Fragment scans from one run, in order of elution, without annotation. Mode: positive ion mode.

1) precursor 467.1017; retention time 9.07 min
MZ	129.994	158.193	185.084	195.044	203.100	227.063	256.282	273.064	275.990	282.317	286.314	301.066	310.341	340.392	350.358	352.393	356.385	357.370	361.026	379.310	465.520	467.100
Abundance	2	3	2	2	2	2	2	2	2	1	2	1	2	3	2	1	5	1	2	2	2	100

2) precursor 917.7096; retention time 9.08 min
MZ	207.099	253.072	321.236	449.285	501.354	516.390	551.504	573.488	627.462	687.546	755.614	756.625	757.593	758.602	759.597	771.606	772.617	773.613	811.600	883.705	884.697	917.702
Abundance	7	6	7	6	13	6	8	13	6	10	17	12	100	50	13	31	16	8	7	16	18	61

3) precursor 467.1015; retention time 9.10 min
MZ	95.087	144.139	153.017	156.178	200.235	212.152	225.053	261.093	271.318	282.321	284.337	286.817	300.323	340.385	342.026	342.745	352.385	356.384	409.048	464.510	465.461	467.105
Abundance	10	16	11	10	10	10	12	10	10	14	19	10	12	14	10	11	19	11	12	18	10	100

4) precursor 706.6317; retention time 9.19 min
MZ	95.091	121.101	147.078	151.150	157.103	184.075	187.132	213.164	247.162	299.053	300.320	351.327	447.335	452.357	495.256	551.324	552.325	607.398	663.458	688.639	703.441	706.633
Abundance	2	2	3	2	2	2	2	2	2	3	2	2	2	2	3	2	2	3	3	2	2	100

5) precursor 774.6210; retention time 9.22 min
MZ	158.108	163.109	167.055	184.069	185.084	209.111	239.100	296.255	299.049	344.974	355.070	359.023	415.033	429.088	493.386	616.442	706.633	707.634	708.627	728.578	729.616	771.641
Abundance	4	6	11	7	5	6	7	4	5	6	5	5	7	5	5	6	100	49	24	4	5	7

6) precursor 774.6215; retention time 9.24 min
MZ	99.024	207.097	299.055	355.068	362.262	377.320	429.090	437.191	465.244	474.459	534.393	536.580	547.276	706.628	707.575	707.644	708.646	709.636	728.632	729.626	741.443	771.621
Abundance	4	4	5	8	4	4	3	4	4	4	4	5	4	100	6	42	11	6	7	5	4	4

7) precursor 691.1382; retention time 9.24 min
MZ	167.056	223.063	224.065	225.058	226.044	227.043	286.008	297.080	299.060	300.060	301.060	355.068	356.071	357.067	358.071	359.067	360.030	373.104	375.081	431.091	597.486	691.139
Abundance	1	7	4	4	2	2	1	1	6	4	4	4	4	8	2	1	2	1	2	2	1	100

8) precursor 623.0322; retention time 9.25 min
MZ	248.979	269.937	289.943	331.953	333.949	351.959	353.954	393.972	413.976	415.972	455.987	457.983	475.994	477.990	478.988	494.002	540.007	541.010	558.017	559.023	620.707	623.034
Abundance	5	5	12	15	6	11	6	26	18	14	22	7	24	43	5	5	100	13	33	7	55	97

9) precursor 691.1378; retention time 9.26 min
MZ	223.064	224.067	225.044	225.062	226.047	227.042	285.012	287.003	299.060	300.062	301.060	302.064	355.067	356.068	357.067	358.067	359.025	360.026	361.022	431.074	689.506	691.135
Abundance	10	4	4	4	1	4	2	2	7	3	7	2	6	4	8	3	4	1	2	1	2	100

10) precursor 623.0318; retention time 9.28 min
MZ	245.937	287.950	291.939	300.289	329.956	331.951	351.959	353.957	393.971	395.965	413.978	415.972	455.986	457.985	475.992	477.989	478.996	540.006	541.008	558.015	620.704	623.033
Abundance	4	4	6	5	4	15	8	4	26	5	14	14	18	6	20	36	4	94	8	34	54	100

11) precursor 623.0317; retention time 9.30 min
MZ	282.277	287.943	289.945	299.058	331.955	351.959	353.953	391.974	393.971	413.978	415.974	455.988	457.979	475.993	477.988	478.985	540.006	541.011	558.020	559.012	620.708	623.034
Abundance	7	4	5	6	11	11	5	4	22	17	13	23	4	20	38	5	95	9	33	5	69	100

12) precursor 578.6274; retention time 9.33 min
MZ	111.119	266.280	268.297	270.313	272.261	279.136	282.287	282.314	284.332	298.312	300.325	323.331	324.321	326.340	326.381	327.373	352.401	562.576	563.610	576.438	576.642	578.631
Abundance	4	2	4	12	2	2	3	3	3	2	11	3	5	3	4	3	3	2	3	3	12	100

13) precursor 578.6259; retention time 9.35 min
MZ	111.119	119.063	261.235	263.133	268.300	270.317	272.294	284.329	296.325	300.316	312.332	312.369	323.329	324.368	326.381	327.381	352.394	354.371	575.412	576.570	576.645	578.626
Abundance	3	2	2	2	3	4	2	4	5	5	2	2	3	6	4	2	3	2	2	2	10	100

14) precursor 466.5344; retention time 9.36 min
MZ	95.077	106.065	107.088	111.119	120.067	156.080	157.064	165.062	179.178	210.101	211.107	230.243	255.163	285.256	331.171	338.342	340.393	356.388	392.432	396.406	464.531	466.534
Abundance	4	6	4	4	3	3	3	3	4	10	5	3	8	3	4	4	4	11	3	4	5	100

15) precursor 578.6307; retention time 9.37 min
MZ	207.115	239.241	251.132	268.266	270.315	271.330	282.286	284.324	296.319	300.327	301.332	323.325	324.364	326.341	326.371	352.399	421.187	450.500	562.589	562.631	576.641	578.628
Abundance	2	3	2	3	8	2	2	4	4	13	4	3	2	2	5	2	2	2	2	3	13	100

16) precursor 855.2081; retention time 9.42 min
MZ	167.056	223.064	224.064	225.047	285.009	299.062	300.061	301.059	355.070	356.071	357.068	358.069	359.028	360.029	361.026	371.099	372.100	373.097	429.091	430.087	431.086	855.207
Abundance	4	5	2	2	3	10	4	5	16	11	12	3	8	4	5	5	3	4	3	2	3	100

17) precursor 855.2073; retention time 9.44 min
MZ	167.060	223.071	225.046	285.007	286.022	287.998	299.070	300.062	301.059	355.067	356.068	357.069	358.067	359.029	360.028	361.027	371.107	372.095	373.081	374.102	430.086	855.205
Abundance	3	4	4	8	4	3	11	4	5	16	21	15	5	11	4	9	4	4	3	3	4	100

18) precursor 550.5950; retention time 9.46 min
MZ	96.094	109.103	119.083	138.106	242.279	267.270	268.271	268.300	270.316	271.314	282.315	284.330	294.324	295.308	296.333	297.332	300.341	356.385	357.389	534.610	548.610	550.594
Abundance	2	2	2	2	3	33	3	4	2	4	3	7	2	2	32	7	2	8	3	6	8	100

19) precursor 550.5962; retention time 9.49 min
MZ	100.114	161.014	242.286	267.267	268.269	270.315	282.322	284.331	296.331	297.336	298.314	300.328	326.378	339.367	341.405	356.387	357.396	532.582	534.595	535.598	548.614	550.595
Abundance	4	2	3	25	4	4	4	12	29	5	3	2	2	2	2	19	2	2	4	2	9	100

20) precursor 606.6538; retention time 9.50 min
MZ	109.105	181.119	253.250	267.270	275.105	284.331	296.329	297.342	300.320	323.329	324.332	340.395	352.393	354.370	354.397	590.615	590.664	591.668	604.641	604.676	604.719	606.655
Abundance	2	2	1	10	1	5	4	2	2	10	4	2	7	3	2	3	3	2	4	3	2	100

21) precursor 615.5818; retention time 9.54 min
MZ	101.062	163.905	221.115	235.134	251.094	253.140	283.286	312.291	330.314	340.402	436.369	488.369	509.296	536.608	615.578
Abundance	6	5	4	4	5	4	4	5	6	5	4	4	5	4	100

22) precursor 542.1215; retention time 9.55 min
MZ	149.046	167.054	169.057	300.059	300.324	301.057	301.330	302.055	303.055	346.970	538.620	539.621	542.121
Abundance	1	1	2	1	1	2	2	1	2	1	5	8	100

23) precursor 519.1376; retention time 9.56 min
MZ	149.046	150.044	167.056	168.055	225.044	239.095	239.244	240.092	270.313	281.053	283.033	284.032	285.006	299.062	300.064	301.057	327.961	344.975	345.977	359.027	360.025	415.039
Abundance	15	6	64	8	13	9	4	4	7	11	11	5	4	100	20	17	6	26	8	17	5	7

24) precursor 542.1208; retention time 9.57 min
MZ	167.054	168.057	169.057	282.286	283.278	283.316	285.329	286.334	299.060	300.062	300.286	300.318	301.061	301.328	302.061	311.294	346.972	347.975	356.387	538.618	539.623	542.122
Abundance	3	2	2	3	2	2	2	2	3	3	2	2	3	3	3	2	2	2	1	19	24	100

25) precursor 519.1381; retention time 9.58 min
MZ	95.090	149.045	167.058	225.044	239.239	266.295	267.275	270.315	284.333	299.057	300.063	344.985	356.397	362.984	474.215	500.484	502.490
Abundance	17	16	56	20	18	15	20	48	16	100	16	19	16	22	20	15	15

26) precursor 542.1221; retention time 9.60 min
MZ	109.100	114.048	135.117	169.052	229.050	256.263	267.128	270.281	282.277	283.271	283.313	284.297	286.334	300.288	300.325	301.324	348.980	361.019	538.622	539.624	540.529	542.117
Abundance	6	6	7	11	6	6	5	9	6	13	5	5	6	12	12	13	8	7	70	100	6	86

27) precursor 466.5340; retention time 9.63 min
MZ	115.071	155.037	199.028	204.075	214.247	233.236	235.085	239.087	283.311	310.346	338.384	356.389	466.535
Abundance	4	4	4	6	5	4	5	4	5	6	5	11	100

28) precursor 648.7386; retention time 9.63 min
MZ	121.098	140.142	166.156	251.159	296.328	317.283	333.312	352.363	367.255	376.360	525.246	587.481	594.688	646.717	648.734
Abundance	5	4	4	4	6	4	5	4	4	5	4	4	5	17	100

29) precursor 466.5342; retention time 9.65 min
MZ	158.198	198.223	230.242	270.318	300.054	338.371	338.412	356.384	464.265	464.515	466.533
Abundance	5	3	5	4	4	5	5	10	4	4	100

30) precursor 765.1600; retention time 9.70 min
MZ	101.071	223.064	224.062	225.045	285.005	287.014	297.082	299.062	300.059	301.060	305.022	355.071	356.071	357.064	358.058	359.037	372.096	373.095	430.085	431.086	507.356	765.157
Abundance	2	10	4	7	2	3	3	14	12	9	2	9	7	9	3	4	2	2	3	3	2	100

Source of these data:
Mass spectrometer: maXis
Sample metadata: method: C18 reverse phase, ESI positive, maXis Q-TOF; run type: blank
Project: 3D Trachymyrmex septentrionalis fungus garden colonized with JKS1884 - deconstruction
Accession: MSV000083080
